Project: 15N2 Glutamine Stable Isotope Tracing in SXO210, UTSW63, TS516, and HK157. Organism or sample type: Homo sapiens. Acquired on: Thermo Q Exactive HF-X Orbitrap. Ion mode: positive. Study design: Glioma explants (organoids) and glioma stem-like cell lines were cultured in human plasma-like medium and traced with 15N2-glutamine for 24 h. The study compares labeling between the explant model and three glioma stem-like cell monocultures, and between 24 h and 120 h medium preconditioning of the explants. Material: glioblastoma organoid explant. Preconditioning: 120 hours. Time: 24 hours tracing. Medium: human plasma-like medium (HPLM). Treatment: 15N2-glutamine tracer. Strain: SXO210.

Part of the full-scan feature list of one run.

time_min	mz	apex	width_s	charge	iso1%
2.08	416.212	4.1e5	16	-	-
2.08	440.358	4.0e5	37	-	-
2.08	610.555	3.9e5	15	-	-
2.08	766.573	3.2e5	7	-	-
2.10	498.414	1.3e6	24	-	-
2.10	584.538	1.3e6	15	-	-
2.10	546.354	1.2e6	25	1	40
2.10	341.268	1.0e6	9	-	-
2.10	331.205	8.2e5	14	-	-
2.10	268.263	5.2e5	16	-	-
2.10	100.084	4.6e5	28	-	-
2.10	470.368	3.1e5	8	-	-
2.10	753.586	3.0e5	11	-	-
2.10	77.854	2.5e5	32	-	-
2.12	779.577	4.0e5	18	-	-
2.12	346.331	3.3e5	22	-	-
2.12	616.464	3.1e5	11	-	-
2.12	702.542	2.5e5	9	-	-
2.14	494.383	6.1e5	20	-	-
2.14	279.137	5.0e5	20	-	-
2.14	496.398	4.7e5	23	-	-
2.16	480.344	1.1e6	18	1	18
2.16	395.298	6.1e5	16	-	-
2.16	372.186	5.8e5	7	-	-
2.16	149.074	5.0e5	18	-	-
2.16	507.363	3.8e5	15	-	-
2.18	361.205	4.8e5	17	-	-
2.18	400.493	4.7e5	16	-	-
2.18	100.334	2.2e5	8	-	-
2.20	371.326	8.2e5	15	-	-
2.20	77.843	2.5e5	31	-	-
2.20	234.206	2.4e5	15	-	-
2.20	74.060	2.2e5	8	-	-
2.21	242.284	1.2e6	32	-	-
2.21	100.076	9.7e5	11	-	-
2.21	506.360	8.5e5	25	-	-
2.21	445.185	6.1e5	10	-	-
2.21	272.185	6.0e5	23	-	-
2.21	484.384	5.3e5	17	-	-
2.21	494.360	5.2e5	15	-	-
